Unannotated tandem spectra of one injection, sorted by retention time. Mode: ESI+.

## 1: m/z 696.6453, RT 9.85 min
177.113 500, 200.948 630, 216.920 554, 224.865 532, 226.949 500, 249.214 478, 262.263 597, 263.239 554, 264.247 500, 266.251 467, 280.261 445, 281.258 554, 283.263 999, 294.274 565, 343.766 467, 346.877 619, 352.796 489, 362.923 565, 370.380 478, 434.000 532, 443.942 554, 444.801 576, 460.082 532, 463.881 619, 489.768 673, 494.801 467, 501.861 489, 532.891 467, 562.827 489, 566.639 434, 621.416 565, 677.660 456, 678.634 836, 693.145 456, 694.400 554, 694.457 510

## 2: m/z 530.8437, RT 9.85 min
158.965 197, 171.151 197, 180.874 161, 184.891 185, 200.952 157, 218.919 117, 226.953 999, 229.157 77, 238.913 262, 272.834 145, 298.858 149, 301.093 149, 301.794 185, 314.041 375, 317.885 125, 343.925 193, 364.846 210, 386.901 210, 390.153 56, 396.842 230, 414.765 121, 447.539 52, 528.184 250

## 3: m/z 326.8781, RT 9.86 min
90.977 479, 107.967 231, 140.070 619, 158.966 982, 160.984 297, 190.906 405, 191.064 479, 200.861 462, 203.890 520, 210.896 355, 232.861 462, 233.897 462, 243.885 289, 251.907 438, 252.927 520, 254.092 50, 258.011 371, 261.895 999, 262.891 107, 281.903 347, 325.261 264, 325.325 330

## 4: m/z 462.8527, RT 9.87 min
90.981 285, 120.986 203, 133.086 216, 158.962 617, 159.971 166, 164.922 230, 184.888 272, 190.021 170, 220.891 157, 226.950 999, 226.974 483, 252.874 157, 258.893 235, 260.944 184, 265.194 304, 281.955 309, 283.854 170, 283.992 198, 296.875 189, 311.850 267, 323.156 110, 339.006 152, 349.239 28, 352.792 184, 353.764 152, 419.402 193

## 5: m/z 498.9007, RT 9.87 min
80.949 314, 90.970 152, 155.024 230, 158.967 246, 164.914 408, 164.973 84, 184.893 183, 206.110 314, 206.885 178, 226.956 999, 238.912 178, 240.895 209, 246.853 204, 252.972 408, 263.162 235, 281.998 131, 284.806 188, 284.924 99, 294.875 141, 304.060 152, 320.869 220, 357.250 267, 357.411 241, 362.916 194, 362.942 204, 365.841 194, 368.882 183, 407.766 162, 431.225 194, 432.725 194, 436.787 282, 450.867 173, 451.353 214, 496.323 89, 496.403 188, 497.369 167

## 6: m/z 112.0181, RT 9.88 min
74.945 393, 88.000 360, 90.003 442, 97.013 999, 98.010 475, 100.010 565, 108.017 270, 109.015 516

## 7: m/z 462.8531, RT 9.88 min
80.949 362, 90.977 429, 158.961 879, 175.056 228, 191.911 235, 210.881 235, 226.952 999, 252.867 342, 282.820 168, 293.055 369, 294.940 275, 296.105 168, 311.148 241, 347.792 194, 349.224 382, 410.416 235, 421.350 235, 431.164 288, 432.771 302, 460.266 235, 461.294 174

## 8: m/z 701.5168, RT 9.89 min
95.090 315, 147.070 268, 155.066 244, 158.966 321, 184.888 274, 214.156 327, 217.172 327, 226.953 392, 283.268 874, 284.805 291, 285.270 387, 298.869 256, 308.269 303, 309.273 797, 309.313 309, 354.026 387, 362.932 262, 415.888 315, 430.903 250, 441.850 303, 509.138 268, 531.836 297, 533.185 357, 534.209 250, 536.808 274, 563.751 280, 574.750 285, 635.322 274, 648.078 250, 657.163 303, 698.475 369, 698.522 339, 698.671 256, 698.982 470, 699.464 285, 701.520 999

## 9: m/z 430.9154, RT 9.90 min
90.978 485, 91.115 97, 158.962 267, 184.891 213, 186.883 310, 207.832 209, 226.951 999, 227.820 116, 227.954 247, 242.843 199, 255.057 257, 278.909 301, 294.938 291, 295.237 165, 295.897 155, 296.875 218, 327.826 281, 362.930 320, 393.179 29, 401.815 238, 428.348 189, 429.242 223

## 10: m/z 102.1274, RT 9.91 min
78.074 435, 102.127 999

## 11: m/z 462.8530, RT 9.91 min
80.947 215, 82.992 442, 90.977 402, 98.983 329, 127.148 355, 127.168 127, 158.965 999, 184.888 282, 198.200 369, 200.969 295, 226.953 738, 238.977 121, 239.999 194, 250.861 355, 252.871 288, 265.249 375, 300.824 315, 326.880 241, 336.839 188, 374.851 382, 393.873 322, 460.258 275

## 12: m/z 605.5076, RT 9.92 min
133.087 715, 158.840 481, 175.129 530, 200.958 543, 226.949 900, 242.847 444, 252.874 407, 261.048 579, 269.975 469, 284.810 629, 285.811 136, 290.850 703, 295.097 395, 297.811 395, 304.827 456, 327.837 567, 332.830 358, 352.808 530, 352.882 333, 364.816 407, 367.018 197, 369.952 826, 400.804 308, 404.910 469, 424.965 715, 427.173 469, 430.957 407, 434.850 370, 468.784 629, 514.707 321, 539.317 764, 575.661 506, 580.992 641, 602.457 345, 603.379 432, 603.412 999

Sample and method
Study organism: Homo sapiens
Mass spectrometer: maXis
Preparation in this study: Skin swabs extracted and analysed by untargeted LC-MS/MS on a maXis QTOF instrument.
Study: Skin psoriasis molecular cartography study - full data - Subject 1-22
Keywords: Skin, Psoriasis
MassIVE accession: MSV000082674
